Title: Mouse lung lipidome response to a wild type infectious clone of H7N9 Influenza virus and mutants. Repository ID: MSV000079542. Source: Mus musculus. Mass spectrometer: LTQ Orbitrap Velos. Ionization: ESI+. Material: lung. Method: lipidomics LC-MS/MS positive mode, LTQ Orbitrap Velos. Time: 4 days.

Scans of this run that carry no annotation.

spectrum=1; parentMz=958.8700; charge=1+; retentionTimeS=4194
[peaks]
549.5010 : 25.0
575.5557 : 56.0
576.8239 : 32.3
577.6191 : 41.3
578.5231 : 31.0
579.6804 : 24.0
593.6561 : 22.7
601.6041 : 25.6
617.7000 : 25.7
659.7096 : 24.7
674.6210 : 30.8
676.6480 : 26.6
704.8246 : 20.3
855.9124 : 25.1
895.8621 : 37.0
899.0059 : 34.2
913.0249 : 19.7
913.9756 : 23.7
914.8433 : 21.6
940.7478 : 100.0
941.3848 : 33.8
942.0518 : 25.7
END

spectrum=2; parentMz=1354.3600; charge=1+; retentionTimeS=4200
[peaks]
344.0836 : 36.1
355.2021 : 10.8
357.1236 : 100.0
429.2870 : 12.6
430.0115 : 19.0
431.0144 : 14.5
504.9118 : 53.7
507.1796 : 22.4
559.4413 : 6.7
629.9585 : 5.0
800.5380 : 20.1
1101.5914 : 13.0
1102.8390 : 37.0
1182.1963 : 12.8
1292.0396 : 14.8
END

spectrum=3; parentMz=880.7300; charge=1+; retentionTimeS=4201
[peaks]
575.5890 : 8.7
576.5876 : 4.7
577.6008 : 6.4
578.6020 : 4.5
595.5309 : 4.2
597.5652 : 96.5
598.5702 : 53.6
599.5818 : 69.5
600.5889 : 33.2
601.6238 : 9.4
602.6851 : 4.7
623.5966 : 100.0
624.5869 : 56.4
625.5654 : 12.9
626.5594 : 7.4
END

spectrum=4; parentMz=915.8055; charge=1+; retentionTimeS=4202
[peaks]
288.1757 : 10.1
326.2585 : 9.0
539.4659 : 8.9
567.6028 : 9.5
592.3107 : 7.3
593.6816 : 24.1
601.6940 : 7.6
602.5248 : 13.1
604.6417 : 10.1
615.5374 : 32.0
616.6694 : 35.0
617.6290 : 17.2
618.7079 : 12.8
626.6169 : 11.5
629.7292 : 23.8
632.4863 : 12.3
633.5906 : 20.1
880.9102 : 14.7
897.3514 : 22.4
897.9938 : 49.6
898.8589 : 100.0
915.8092 : 44.3
END

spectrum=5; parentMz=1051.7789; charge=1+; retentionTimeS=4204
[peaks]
595.3678 : 3.6
625.6765 : 3.4
657.1273 : 4.3
705.6800 : 14.3
706.6453 : 19.4
733.4777 : 3.3
785.1959 : 3.7
792.4584 : 4.0
821.5973 : 4.4
854.9498 : 3.9
893.9105 : 5.3
921.6002 : 5.8
937.7429 : 3.5
963.1500 : 7.6
992.0713 : 15.2
994.0996 : 16.0
995.2762 : 7.8
1009.9839 : 9.1
1016.0226 : 8.0
1033.0746 : 40.5
1034.0942 : 100.0
1035.0841 : 15.1
END

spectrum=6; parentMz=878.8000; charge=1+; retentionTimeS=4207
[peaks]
575.5840 : 9.0
576.5630 : 19.0
577.5596 : 48.8
578.5853 : 68.9
579.5967 : 70.4
580.6106 : 50.5
581.5502 : 26.5
597.6317 : 24.5
599.6339 : 18.3
601.5310 : 6.0
602.6129 : 15.1
603.5889 : 52.9
604.6091 : 74.4
605.6223 : 61.0
606.6875 : 10.0
607.6899 : 6.0
623.5508 : 29.0
843.9723 : 18.4
860.7830 : 6.5
861.8387 : 100.0
END

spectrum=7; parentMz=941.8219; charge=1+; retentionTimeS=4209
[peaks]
314.3446 : 8.1
576.5986 : 7.8
588.4502 : 7.5
592.7501 : 16.5
594.6122 : 15.4
603.6224 : 12.7
605.6720 : 10.9
606.4902 : 6.5
611.5531 : 16.1
620.7930 : 14.9
641.6420 : 23.6
642.4619 : 10.4
651.5540 : 6.5
713.7931 : 6.8
816.9073 : 7.4
823.7981 : 6.9
853.8276 : 8.5
894.7400 : 14.0
906.8551 : 15.8
910.0344 : 8.3
924.1514 : 58.8
924.8953 : 100.0
END

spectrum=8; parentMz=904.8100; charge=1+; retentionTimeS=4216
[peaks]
578.6121 : 5.7
579.6222 : 7.5
580.6501 : 6.0
599.5334 : 5.7
601.5608 : 9.6
602.5623 : 18.3
603.5509 : 33.2
604.5660 : 33.8
605.5673 : 34.6
606.5759 : 21.4
607.5940 : 14.0
621.5354 : 15.3
623.5365 : 32.1
625.5569 : 21.9
629.6321 : 6.1
630.5642 : 12.2
631.5774 : 9.5
649.5537 : 17.6
869.9434 : 8.5
886.8281 : 7.4
887.8396 : 100.0
904.8060 : 4.6
END

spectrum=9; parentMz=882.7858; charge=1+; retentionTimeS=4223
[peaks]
95.0847 : 19.3
97.1020 : 15.9
121.0993 : 19.9
166.0212 : 13.6
184.0720 : 91.0
213.7846 : 15.2
219.1580 : 13.5
264.2668 : 100.0
269.1131 : 12.8
316.7301 : 15.6
548.1635 : 15.8
564.8466 : 14.9
569.1553 : 16.2
577.5160 : 21.8
578.5219 : 41.4
599.4971 : 36.4
600.5012 : 70.3
604.5323 : 28.7
626.5103 : 34.1
655.6985 : 17.1
841.5401 : 17.0
END

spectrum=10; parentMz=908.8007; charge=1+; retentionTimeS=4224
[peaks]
311.2285 : 10.5
561.5442 : 22.2
575.5247 : 3.5
579.5751 : 17.8
580.5689 : 10.7
587.5574 : 22.4
609.6229 : 4.0
611.5776 : 14.4
623.5612 : 16.7
624.5471 : 12.5
625.5322 : 16.2
626.5629 : 7.1
627.5414 : 4.8
628.6243 : 3.9
649.5424 : 8.8
650.5635 : 14.1
651.5491 : 34.6
652.5778 : 13.7
873.8232 : 4.5
889.9047 : 4.9
891.1016 : 14.7
891.8469 : 100.0
END

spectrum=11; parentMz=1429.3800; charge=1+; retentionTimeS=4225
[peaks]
325.0258 : 28.5
341.0074 : 10.5
343.3464 : 41.0
355.0584 : 21.3
357.3820 : 7.9
429.0692 : 100.0
430.1649 : 38.7
432.0579 : 95.4
504.2872 : 33.2
803.3301 : 7.6
845.8423 : 18.2
1144.8552 : 15.1
1146.9363 : 13.9
1162.3184 : 47.3
1163.6735 : 9.8
1182.6687 : 33.7
1190.6874 : 40.6
1213.4347 : 66.9
1371.6248 : 33.9
1394.6326 : 27.8
1410.5234 : 8.1
END

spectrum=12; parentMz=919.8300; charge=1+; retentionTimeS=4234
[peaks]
552.7356 : 18.3
561.5059 : 15.9
564.6340 : 17.4
592.4255 : 28.4
597.4890 : 31.9
601.6476 : 29.4
603.7052 : 32.4
604.6920 : 43.0
617.0486 : 17.3
617.8129 : 31.9
618.6497 : 33.8
619.7325 : 36.5
620.7026 : 70.0
621.5972 : 26.0
623.6532 : 100.0
625.7328 : 27.6
637.7084 : 87.8
639.6519 : 73.5
663.7456 : 46.1
838.8889 : 14.3
901.9801 : 53.6
902.8519 : 41.3
END

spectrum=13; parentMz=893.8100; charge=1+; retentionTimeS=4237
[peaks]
537.6663 : 4.0
552.6212 : 4.8
576.6025 : 5.1
577.5273 : 20.8
578.5364 : 46.2
591.6259 : 3.8
592.6033 : 10.2
593.6136 : 36.4
594.5604 : 52.6
602.5838 : 10.0
611.6478 : 6.0
613.6583 : 5.5
619.6115 : 39.4
620.5499 : 100.0
621.5444 : 5.4
623.5610 : 4.2
637.7477 : 4.1
858.8969 : 21.1
875.0066 : 3.9
875.9625 : 19.8
876.9027 : 21.3
END

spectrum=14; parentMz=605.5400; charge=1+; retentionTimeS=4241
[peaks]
135.1238 : 12.0
136.1327 : 4.7
149.1425 : 9.8
150.1468 : 4.3
151.1640 : 5.3
163.1954 : 5.8
165.1966 : 5.2
247.2786 : 25.8
248.2778 : 21.1
265.3220 : 100.0
266.2584 : 85.5
267.2547 : 15.2
321.3313 : 14.9
322.2986 : 16.3
323.3089 : 5.2
339.3156 : 16.2
340.3168 : 22.4
341.3201 : 6.7
512.5706 : 4.2
530.5768 : 24.1
531.5664 : 7.6
548.5663 : 5.4
END

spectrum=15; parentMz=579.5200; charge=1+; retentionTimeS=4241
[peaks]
121.0795 : 5.2
123.1085 : 8.6
135.0590 : 14.5
136.0986 : 5.9
137.1101 : 9.0
149.1301 : 8.6
151.1303 : 10.3
163.1307 : 5.4
165.1838 : 8.1
221.2215 : 6.5
239.2417 : 59.8
240.2337 : 45.8
247.2547 : 25.1
248.2436 : 23.2
265.2708 : 95.4
266.2596 : 100.0
267.2409 : 20.0
313.2933 : 10.0
314.3007 : 12.8
321.2857 : 14.3
322.3012 : 19.6
504.5473 : 17.1
END

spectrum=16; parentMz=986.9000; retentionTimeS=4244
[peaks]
533.4314 : 8.2
577.6157 : 29.4
578.6410 : 10.7
579.6279 : 13.0
603.5933 : 28.0
604.5619 : 47.8
605.5897 : 13.9
606.5717 : 10.5
660.7958 : 9.6
662.5227 : 16.5
686.6426 : 18.2
703.8584 : 29.4
704.7600 : 14.5
712.6082 : 9.5
743.6830 : 10.3
887.0272 : 10.1
931.7949 : 8.4
941.9927 : 10.8
950.9658 : 8.2
952.0139 : 9.4
968.9679 : 100.0
969.8867 : 47.2
END

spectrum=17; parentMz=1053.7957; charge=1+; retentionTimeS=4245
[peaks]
377.1393 : 5.1
429.1827 : 4.6
604.5684 : 4.1
656.9218 : 4.0
707.6882 : 10.7
708.7224 : 21.5
882.7739 : 5.2
907.7529 : 30.7
935.9209 : 6.9
964.1985 : 3.9
966.2849 : 6.5
978.8241 : 5.5
981.9675 : 4.1
994.0403 : 10.0
996.1886 : 6.1
1011.9384 : 5.0
1017.3934 : 6.4
1018.0867 : 23.8
1021.8569 : 4.9
1035.2180 : 45.7
1036.1072 : 100.0
1037.0162 : 31.6
END

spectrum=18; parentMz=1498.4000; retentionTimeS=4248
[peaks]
327.0221 : 15.0
341.0708 : 17.5
355.1041 : 100.0
359.1450 : 15.0
429.1270 : 41.3
489.1852 : 15.8
503.0665 : 25.7
577.1729 : 6.3
1095.6479 : 10.7
1118.2343 : 13.0
1136.1459 : 16.0
1164.4952 : 11.5
1246.0573 : 25.5
1390.4843 : 5.1
1406.5148 : 15.4
1456.6708 : 11.6
1464.2855 : 4.6
1480.5330 : 19.0
END

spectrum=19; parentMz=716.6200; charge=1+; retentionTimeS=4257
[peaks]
275.0737 : 5.3
358.4116 : 5.2
369.3818 : 25.4
371.3812 : 31.0
372.0317 : 8.6
520.6610 : 5.2
525.6255 : 7.9
575.5431 : 33.8
579.8806 : 5.5
586.5397 : 5.3
604.7320 : 8.0
609.5469 : 11.0
639.8663 : 6.9
653.5785 : 13.1
656.5297 : 13.2
658.5449 : 15.1
666.8217 : 5.4
670.7310 : 10.7
681.8364 : 6.3
684.6890 : 6.5
698.7053 : 100.0
699.6624 : 91.6
END

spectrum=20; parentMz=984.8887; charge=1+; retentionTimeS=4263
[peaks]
603.6855 : 2.9
625.6290 : 2.8
633.4753 : 2.5
634.6522 : 2.9
655.6678 : 7.8
656.6846 : 8.5
674.5867 : 3.6
683.6425 : 2.7
684.7389 : 3.6
685.6403 : 2.9
687.6687 : 2.9
699.6517 : 8.0
700.6121 : 8.8
702.6553 : 5.7
703.6769 : 5.4
727.6781 : 2.6
728.6897 : 5.5
949.9290 : 2.7
966.1625 : 3.9
967.0205 : 18.8
967.8914 : 31.8
984.8857 : 100.0
END

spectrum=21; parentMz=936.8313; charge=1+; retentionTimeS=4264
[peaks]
311.1739 : 28.6
312.3055 : 18.3
575.5662 : 21.1
593.6256 : 58.0
603.6165 : 24.5
607.6902 : 43.4
608.6738 : 39.8
617.5826 : 41.0
619.6721 : 16.8
620.6189 : 20.5
621.6016 : 63.3
635.5391 : 53.4
636.6232 : 16.5
651.5886 : 38.6
652.6288 : 76.8
653.5914 : 24.5
654.5627 : 32.2
873.8024 : 17.6
891.9137 : 16.7
901.8936 : 23.2
918.8514 : 64.7
919.8342 : 100.0
END

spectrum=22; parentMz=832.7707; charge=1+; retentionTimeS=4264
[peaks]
95.0851 : 3.9
100.1113 : 7.0
149.0439 : 4.4
184.0722 : 100.0
185.0756 : 12.0
186.0775 : 4.3
221.0830 : 8.5
239.0941 : 4.2
281.0477 : 6.4
299.0603 : 8.6
355.0673 : 19.0
359.0273 : 5.3
366.1908 : 3.0
415.0441 : 3.3
733.6479 : 3.0
END

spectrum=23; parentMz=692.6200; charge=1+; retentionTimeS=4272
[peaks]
369.3384 : 47.5
370.3217 : 100.0
371.2907 : 70.7
551.6152 : 3.7
577.6361 : 3.4
647.2208 : 6.8
648.5081 : 3.1
657.7032 : 7.4
674.6421 : 29.0
675.6335 : 64.1
676.4152 : 3.7
END

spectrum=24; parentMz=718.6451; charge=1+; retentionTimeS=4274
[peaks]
183.9907 : 100.0
365.2582 : 4.2
369.4559 : 38.1
414.3909 : 5.8
451.4337 : 4.9
461.4117 : 4.5
478.4795 : 8.2
549.6538 : 4.5
575.5224 : 6.9
577.6196 : 35.1
615.8921 : 4.7
620.6338 : 5.7
630.5909 : 4.3
646.6425 : 5.6
658.6516 : 6.2
660.6533 : 14.2
668.8882 : 6.0
682.1752 : 6.3
685.7777 : 5.3
700.0682 : 37.2
700.8395 : 93.2
701.7045 : 27.0
END

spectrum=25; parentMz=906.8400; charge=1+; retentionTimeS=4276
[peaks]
577.6218 : 7.6
578.5896 : 21.2
579.6182 : 21.0
603.6254 : 12.8
604.6158 : 48.2
605.6284 : 77.9
606.6145 : 95.6
607.6185 : 100.0
631.6520 : 4.7
632.6396 : 18.8
633.6577 : 24.1
889.0099 : 3.7
889.8987 : 29.1
END

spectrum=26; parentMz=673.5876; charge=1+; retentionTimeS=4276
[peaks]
301.2597 : 32.6
357.3091 : 35.0
369.3361 : 54.5
371.3076 : 47.3
385.3049 : 86.8
397.3061 : 55.4
411.3353 : 61.2
425.3758 : 42.8
439.3799 : 54.0
451.3798 : 58.4
453.3997 : 33.8
465.3788 : 100.0
479.4202 : 50.9
491.4967 : 31.2
493.4527 : 47.2
505.4966 : 46.0
507.4776 : 38.0
533.4726 : 32.7
545.5739 : 43.7
547.5684 : 33.9
561.4953 : 52.6
655.6456 : 67.1
END

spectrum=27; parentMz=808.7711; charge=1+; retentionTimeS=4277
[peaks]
100.1116 : 11.0
179.0291 : 5.1
184.0723 : 100.0
227.9540 : 4.2
285.9110 : 3.8
298.1874 : 3.8
419.4423 : 4.6
434.5157 : 4.0
472.8238 : 4.7
603.5211 : 4.7
795.5947 : 4.0
798.0251 : 5.1
END

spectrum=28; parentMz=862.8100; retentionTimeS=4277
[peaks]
535.6384 : 9.2
537.5422 : 16.0
551.4958 : 9.1
561.6560 : 23.7
562.5763 : 13.8
563.5793 : 76.7
564.5905 : 15.4
565.5935 : 38.5
575.6478 : 29.4
577.5829 : 68.5
578.5798 : 82.3
579.5557 : 47.8
580.6074 : 86.6
588.6321 : 15.3
589.5974 : 57.2
591.6522 : 17.2
603.7300 : 12.7
605.6584 : 35.5
606.6323 : 100.0
827.9373 : 8.4
844.9431 : 14.6
845.9438 : 79.5
END

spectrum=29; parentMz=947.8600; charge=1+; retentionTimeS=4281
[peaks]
601.6281 : 29.4
602.7402 : 32.5
604.6929 : 17.5
606.6733 : 20.3
619.5963 : 14.0
620.7474 : 27.8
623.7155 : 22.4
626.7999 : 15.3
627.7271 : 15.0
634.0674 : 12.0
647.6123 : 21.2
648.7420 : 13.3
649.6368 : 22.2
663.6208 : 34.5
665.7072 : 37.5
667.5780 : 41.5
691.6713 : 11.9
754.6639 : 11.9
912.9432 : 17.3
929.0685 : 11.7
929.8905 : 100.0
930.9510 : 64.6
END

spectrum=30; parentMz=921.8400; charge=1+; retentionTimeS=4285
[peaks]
565.5830 : 9.8
575.5663 : 11.6
576.6335 : 13.5
601.5244 : 11.2
605.6278 : 27.3
606.7382 : 64.2
607.7588 : 10.5
617.6428 : 12.0
619.5999 : 62.9
620.6125 : 82.2
621.7278 : 41.2
622.5834 : 43.5
623.5542 : 12.9
625.6321 : 16.9
637.5814 : 18.9
639.6783 : 30.2
647.9594 : 11.7
651.6196 : 13.3
858.8859 : 13.8
886.8672 : 40.2
903.8839 : 100.0
904.9285 : 49.0
END

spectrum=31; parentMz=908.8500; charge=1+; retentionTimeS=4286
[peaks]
579.5870 : 7.9
580.6379 : 7.5
581.6041 : 3.8
603.5634 : 6.1
604.5917 : 18.8
605.5836 : 44.9
606.5729 : 77.1
607.5558 : 100.0
608.5792 : 84.3
609.5911 : 53.8
625.6132 : 26.4
627.5505 : 38.5
634.6730 : 8.5
635.6548 : 7.5
890.9866 : 4.3
891.8779 : 32.1
END

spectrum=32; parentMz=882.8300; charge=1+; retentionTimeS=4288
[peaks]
577.6370 : 6.7
578.5986 : 24.3
579.6146 : 65.5
580.6136 : 100.0
581.6085 : 99.3
582.6161 : 62.0
583.6200 : 35.5
599.6132 : 31.9
600.6534 : 3.7
601.6135 : 14.8
605.7291 : 5.4
606.6248 : 20.5
607.6451 : 60.5
608.6422 : 77.6
609.6218 : 65.2
627.6155 : 25.0
864.9427 : 4.8
865.9171 : 26.1
END

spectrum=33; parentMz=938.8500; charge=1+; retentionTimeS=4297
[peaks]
605.7186 : 33.1
608.7449 : 23.8
619.5488 : 17.6
621.6379 : 15.9
622.6417 : 32.3
623.6385 : 31.9
625.5636 : 21.2
626.6487 : 31.9
627.6808 : 29.5
628.5909 : 32.1
635.6693 : 14.4
636.6030 : 38.5
637.6686 : 46.3
653.6650 : 40.0
654.5955 : 64.1
655.6097 : 51.5
656.6498 : 58.1
657.6160 : 13.5
658.6777 : 14.9
903.9202 : 19.6
920.9415 : 100.0
921.8977 : 73.7
END

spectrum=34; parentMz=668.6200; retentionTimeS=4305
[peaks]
311.3439 : 6.4
369.3268 : 42.5
370.3562 : 100.0
371.3079 : 80.5
623.6024 : 4.8
650.7382 : 12.8
651.6168 : 18.9
END

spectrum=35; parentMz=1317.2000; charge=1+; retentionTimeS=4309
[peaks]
695.6892 : 27.9
775.6279 : 29.0
801.5391 : 27.6
860.0244 : 19.7
918.2001 : 21.8
977.2849 : 30.7
999.1481 : 23.7
1129.9517 : 23.2
1132.3960 : 24.2
1148.0852 : 30.7
1166.3795 : 28.5
1171.0406 : 20.8
1183.2687 : 21.7
1203.4236 : 23.1
1239.8823 : 34.1
1256.9594 : 19.2
1259.4056 : 28.7
1272.4637 : 36.5
1281.2144 : 21.3
1298.7332 : 100.0
1299.5833 : 40.2
1300.6959 : 32.6
END

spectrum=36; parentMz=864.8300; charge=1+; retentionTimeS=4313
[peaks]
537.5493 : 30.5
549.5714 : 4.4
551.6186 : 16.6
563.5901 : 100.0
564.5966 : 26.3
565.5795 : 62.5
577.5943 : 50.2
578.6379 : 4.1
579.6039 : 9.8
589.7776 : 4.9
590.6760 : 22.5
591.6154 : 74.3
593.6219 : 3.8
605.6331 : 7.5
679.6024 : 3.7
805.8241 : 5.5
819.8831 : 3.2
829.9150 : 3.8
846.7692 : 16.4
847.8210 : 43.1
END

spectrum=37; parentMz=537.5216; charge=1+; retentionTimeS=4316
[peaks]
99.0678 : 4.3
127.0910 : 5.3
141.1586 : 9.6
155.1447 : 10.9
169.0968 : 6.2
183.2187 : 4.8
225.1821 : 17.6
239.2005 : 5.9
263.2084 : 11.3
281.1497 : 47.1
282.0005 : 10.1
297.2524 : 10.2
479.3177 : 3.2
504.1659 : 28.3
519.9682 : 100.0
520.9173 : 6.2
END

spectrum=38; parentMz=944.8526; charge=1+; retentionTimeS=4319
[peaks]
573.6128 : 3.9
575.5979 : 11.2
589.6038 : 3.2
601.5863 : 67.2
603.6152 : 20.6
615.6832 : 5.8
617.6101 : 27.5
619.6796 : 9.4
629.6390 : 21.0
631.6389 : 23.4
643.6655 : 18.8
645.6595 : 97.3
647.6656 : 66.9
657.6689 : 4.7
659.7930 : 3.3
671.6877 : 18.9
673.6906 : 7.6
909.8948 : 13.1
926.9918 : 3.3
927.9452 : 100.0
END

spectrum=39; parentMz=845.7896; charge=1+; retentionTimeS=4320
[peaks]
183.9996 : 8.8
321.2704 : 6.5
563.5989 : 85.4
564.2686 : 3.3
577.5705 : 21.2
589.6187 : 100.0
590.2736 : 4.3
603.6959 : 9.2
827.8741 : 7.2
828.8940 : 4.2
END

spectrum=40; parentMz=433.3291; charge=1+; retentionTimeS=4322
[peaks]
85.1003 : 31.8
127.0591 : 57.2
141.0577 : 62.4
148.9437 : 19.5
275.0788 : 100.0
289.0993 : 98.1
293.1703 : 29.3
307.1402 : 28.9
318.9900 : 3.8
320.9270 : 28.4
322.9312 : 23.3
415.3921 : 15.2
416.3767 : 5.2
END

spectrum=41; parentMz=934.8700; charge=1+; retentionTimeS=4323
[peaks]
577.5422 : 7.2
578.5588 : 18.7
579.5690 : 13.8
603.7208 : 3.8
604.6389 : 16.9
605.6171 : 37.9
606.6008 : 82.7
607.5688 : 83.3
631.6002 : 18.5
632.6074 : 69.4
633.6083 : 100.0
634.6112 : 81.2
635.6295 : 93.0
636.6798 : 3.1
659.6771 : 4.8
660.6490 : 18.6
661.7350 : 23.7
899.9883 : 3.7
916.9503 : 3.3
917.8975 : 66.2
END

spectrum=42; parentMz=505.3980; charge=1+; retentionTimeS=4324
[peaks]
122.9631 : 3.5
175.0930 : 3.5
269.2244 : 3.5
283.1583 : 5.3
305.2881 : 4.5
311.3077 : 4.0
391.3570 : 5.9
393.3474 : 4.2
411.0688 : 4.3
417.1299 : 3.6
429.3707 : 7.7
433.4619 : 3.6
442.4384 : 6.7
445.3868 : 8.2
446.6733 : 4.7
447.3662 : 7.6
460.3770 : 18.9
469.4741 : 7.6
486.4820 : 9.5
487.4341 : 100.0
488.4110 : 22.5
496.9696 : 8.6
END

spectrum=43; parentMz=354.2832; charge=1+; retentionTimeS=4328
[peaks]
103.0783 : 100.0
175.0540 : 72.4
337.2590 : 33.8
END

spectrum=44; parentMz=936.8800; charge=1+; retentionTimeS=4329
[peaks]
578.5719 : 6.6
579.6357 : 9.2
580.5555 : 12.0
605.5660 : 21.4
606.5950 : 52.5
607.5957 : 62.3
608.6185 : 54.5
609.6591 : 31.4
621.5142 : 9.8
632.6567 : 19.7
633.6219 : 41.4
634.6265 : 83.8
635.6196 : 100.0
636.6263 : 77.9
637.6554 : 60.0
653.6423 : 6.6
655.5916 : 5.8
661.6396 : 6.1
662.7419 : 14.6
663.5911 : 15.2
918.9879 : 16.6
919.9014 : 83.4
END

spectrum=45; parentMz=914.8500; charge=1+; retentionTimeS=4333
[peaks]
537.6619 : 9.1
563.7060 : 6.4
591.6345 : 7.5
600.6626 : 5.6
601.6873 : 10.0
606.6858 : 6.2
607.8552 : 7.0
615.7408 : 13.3
617.7590 : 10.2
627.7169 : 16.1
628.6316 : 64.1
629.6196 : 100.0
630.6390 : 40.2
631.6150 : 32.1
632.6538 : 8.6
641.7857 : 5.9
656.6507 : 6.6
657.7567 : 12.8
855.1190 : 4.9
896.2167 : 9.1
896.9995 : 18.9
897.9301 : 74.1
END

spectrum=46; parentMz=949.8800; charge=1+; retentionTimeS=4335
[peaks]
311.2440 : 12.9
589.6806 : 25.5
602.5867 : 12.6
603.6198 : 24.4
604.5822 : 47.8
605.6864 : 11.8
611.7170 : 27.1
617.6481 : 11.9
627.7018 : 14.9
628.6232 : 27.5
634.7028 : 11.6
648.6409 : 20.8
649.6482 : 24.3
650.6494 : 25.2
652.7157 : 14.7
667.5710 : 49.2
669.7349 : 10.9
676.6566 : 12.5
681.7915 : 20.4
693.6749 : 11.8
931.9663 : 79.0
932.8336 : 100.0
END

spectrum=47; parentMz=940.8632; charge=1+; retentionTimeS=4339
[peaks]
591.6499 : 7.0
600.6353 : 9.2
627.6216 : 19.9
628.7112 : 20.0
629.7075 : 13.7
630.6500 : 13.3
643.7094 : 16.6
655.7061 : 24.0
656.5898 : 25.6
657.6932 : 25.4
658.7075 : 25.2
659.9044 : 7.9
660.7595 : 10.8
683.4598 : 9.9
684.7400 : 14.3
880.8798 : 13.6
881.7660 : 15.5
882.9884 : 9.7
896.8744 : 12.5
906.0317 : 13.4
922.9210 : 100.0
924.0872 : 72.9
END

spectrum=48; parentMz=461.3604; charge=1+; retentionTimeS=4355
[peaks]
99.0692 : 34.2
141.0636 : 65.6
148.9304 : 10.6
155.0617 : 50.7
166.9935 : 3.5
289.0679 : 100.0
303.1176 : 86.8
307.1382 : 41.0
321.1635 : 32.9
405.2611 : 4.4
443.2982 : 21.8
END

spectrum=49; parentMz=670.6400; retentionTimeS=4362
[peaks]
311.2679 : 10.8
369.4245 : 29.0
370.4036 : 48.8
371.3717 : 30.9
390.2182 : 10.9
414.3561 : 9.8
431.4954 : 11.5
482.3577 : 12.7
535.4326 : 11.5
555.4968 : 10.7
589.5667 : 12.5
594.4116 : 11.8
596.3719 : 10.7
607.3811 : 16.1
610.5667 : 21.1
611.6083 : 12.7
612.5280 : 18.9
634.7099 : 10.0
635.5554 : 20.9
651.9780 : 12.4
652.6663 : 100.0
653.5720 : 74.1
END

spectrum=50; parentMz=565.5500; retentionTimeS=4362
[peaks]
113.1432 : 8.5
127.0917 : 11.4
141.0840 : 15.3
169.2168 : 15.3
197.1756 : 8.3
225.2449 : 12.7
239.1340 : 16.5
253.2948 : 26.9
263.2785 : 13.2
267.2356 : 8.5
281.1961 : 58.6
291.2577 : 18.4
297.2881 : 18.0
299.0854 : 8.9
309.1842 : 49.9
325.2975 : 20.6
371.0486 : 33.6
505.5753 : 17.8
507.4179 : 7.9
529.5380 : 15.6
547.4655 : 100.0
548.5211 : 37.5
END

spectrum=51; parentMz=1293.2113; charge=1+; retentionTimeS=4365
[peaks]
563.7900 : 17.0
639.5572 : 9.4
964.9355 : 10.8
986.0125 : 11.5
1041.8210 : 39.9
1059.9758 : 11.5
1095.9792 : 13.5
1109.9675 : 35.9
1118.6101 : 11.7
1176.3131 : 9.8
1185.4579 : 9.9
1212.1575 : 10.0
1231.2980 : 18.0
1231.9904 : 12.6
1233.4108 : 25.0
1236.6017 : 13.0
1246.3358 : 11.9
1247.4061 : 9.5
1251.3604 : 11.6
1252.3999 : 13.5
1257.2877 : 21.4
1275.4091 : 100.0
END

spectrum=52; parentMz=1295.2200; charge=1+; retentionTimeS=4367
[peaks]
508.3561 : 13.8
728.2211 : 11.1
978.8794 : 11.5
1040.9037 : 12.5
1041.8584 : 52.2
1042.9648 : 77.4
1043.9258 : 15.0
1070.1572 : 11.0
1079.9961 : 11.6
1111.1276 : 22.0
1127.6600 : 19.3
1221.3452 : 15.3
1235.2772 : 22.4
1236.3278 : 13.1
1237.3378 : 14.6
1240.1936 : 14.0
1250.3337 : 28.9
1251.1689 : 12.9
1253.4987 : 27.4
1260.4785 : 21.9
1277.4027 : 100.0
1278.5186 : 25.6
END

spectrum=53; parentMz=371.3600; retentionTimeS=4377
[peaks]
116.9677 : 22.8
195.0352 : 100.0
268.9489 : 8.4
310.9960 : 7.2
329.0066 : 6.2
371.3575 : 24.5
END

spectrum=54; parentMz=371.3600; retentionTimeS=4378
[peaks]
128.9528 : 10.3
147.0395 : 14.2
161.1228 : 7.3
162.1407 : 6.7
190.2061 : 6.3
194.9953 : 20.9
203.0962 : 8.2
234.2399 : 6.6
241.1556 : 12.4
244.2250 : 13.3
245.1862 : 8.3
258.2131 : 6.6
259.1584 : 49.3
260.2905 : 8.2
289.3387 : 7.6
295.0271 : 10.9
311.0451 : 9.6
328.9974 : 100.0
329.9653 : 6.1
353.1488 : 28.6
354.2798 : 6.7
355.1052 : 14.3
END

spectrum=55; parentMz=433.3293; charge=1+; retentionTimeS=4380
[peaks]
99.1253 : 15.1
127.0700 : 53.8
141.0470 : 60.0
148.9758 : 14.3
275.0513 : 100.0
289.0874 : 93.8
293.1425 : 26.8
307.1877 : 21.0
318.9900 : 3.1
320.9135 : 27.6
322.9066 : 21.1
415.3366 : 18.3
416.3043 : 3.6
END

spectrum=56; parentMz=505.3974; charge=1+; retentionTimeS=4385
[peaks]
165.1708 : 4.2
192.9985 : 3.4
282.1862 : 3.9
307.1890 : 3.3
335.2573 : 3.1
347.3655 : 6.4
377.2889 : 3.3
379.4311 : 3.4
417.4430 : 10.6
443.3929 : 5.9
445.3507 : 14.1
447.4001 : 11.6
448.4734 : 4.5
459.6902 : 8.9
460.3797 : 15.3
463.2906 : 4.0
469.4890 : 14.1
486.6974 : 10.3
487.4277 : 100.0
488.3926 : 21.7
496.7253 : 8.5
END

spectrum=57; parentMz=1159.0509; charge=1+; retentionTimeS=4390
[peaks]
311.3491 : 4.1
575.6123 : 17.9
577.6055 : 68.1
579.5428 : 7.6
601.6335 : 13.5
603.5553 : 100.0
605.6240 : 61.4
831.8848 : 5.1
857.8907 : 55.7
859.8695 : 84.5
861.7262 : 7.1
875.0790 : 5.0
885.8345 : 86.1
886.7345 : 5.1
887.8158 : 6.6
906.5579 : 8.6
1041.2103 : 4.4
1098.8995 : 5.6
1103.0715 : 5.9
1140.1039 : 9.7
1141.0503 : 24.7
1142.0067 : 20.2
END

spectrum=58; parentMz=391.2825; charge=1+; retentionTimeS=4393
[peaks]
113.0966 : 29.5
149.0127 : 100.0
166.9756 : 21.1
261.1555 : 16.2
279.1476 : 92.9
373.2985 : 10.4
END

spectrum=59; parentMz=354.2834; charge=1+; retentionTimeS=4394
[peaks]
103.0581 : 100.0
175.0439 : 74.7
336.3555 : 7.4
337.2098 : 31.3
END

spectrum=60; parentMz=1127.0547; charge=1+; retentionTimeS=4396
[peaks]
245.2085 : 5.3
395.3462 : 4.2
415.3745 : 4.3
477.5067 : 5.1
503.4577 : 3.5
531.5648 : 4.0
667.5999 : 3.7
681.6321 : 6.4
886.0338 : 7.2
891.8929 : 3.7
917.8789 : 5.6
986.0376 : 4.3
1014.1379 : 3.4
1027.9421 : 7.3
1065.2104 : 3.4
1066.6714 : 12.5
1091.3208 : 5.9
1094.4110 : 3.7
1097.0017 : 4.4
1108.3245 : 13.0
1109.2513 : 33.1
1110.1439 : 100.0
END
